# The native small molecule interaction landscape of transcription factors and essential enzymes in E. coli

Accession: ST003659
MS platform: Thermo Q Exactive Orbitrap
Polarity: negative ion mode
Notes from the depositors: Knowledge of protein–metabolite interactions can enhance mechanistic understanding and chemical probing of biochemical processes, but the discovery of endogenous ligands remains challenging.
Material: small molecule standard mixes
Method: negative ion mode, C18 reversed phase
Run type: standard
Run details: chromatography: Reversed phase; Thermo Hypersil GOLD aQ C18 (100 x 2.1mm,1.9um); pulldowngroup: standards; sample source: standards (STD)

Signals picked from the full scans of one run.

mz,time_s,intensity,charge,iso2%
220.902,5,5.4e3,-,-
302.903,7,9.7e3,-,-
283.930,8,6.3e3,-,-
422.799,9,6.7e3,-,-
285.871,9,6.2e3,-,-
161.935,9,5.8e3,-,-
458.820,10,5.6e3,-,-
392.842,11,8.7e3,-,-
229.907,11,8.3e3,-,-
294.911,11,6.9e3,-,-
440.810,11,6.0e3,-,-
152.933,11,4.8e3,-,-
328.902,12,7.9e3,-,-
366.818,12,6.9e3,-,-
396.811,12,6.5e3,-,-
241.896,14,7.9e3,-,-
538.762,14,6.9e3,-,-
484.854,14,5.9e3,-,-
291.938,14,5.3e3,-,-
269.212,15,6.9e3,-,-
448.798,15,6.6e3,-,-
204.934,15,6.2e3,-,-
254.934,16,7.5e3,-,-
372.875,16,5.6e3,-,-
212.921,16,5.2e3,-,-
442.793,17,7.8e3,-,-
394.844,17,7.5e3,-,-
410.803,17,6.5e3,-,-
358.894,17,5.8e3,-,-
345.840,18,1.1e4,-,-
384.820,18,1.1e4,-,-
350.904,18,6.8e3,-,-
330.860,18,6.0e3,-,-
344.860,18,5.7e3,-,-
450.816,19,7.4e3,-,-
308.858,19,6.5e3,-,-
364.832,19,6.0e3,-,-
478.811,19,5.6e3,-,-
193.974,20,3.2e4,-,-
299.969,20,2.6e4,-,-
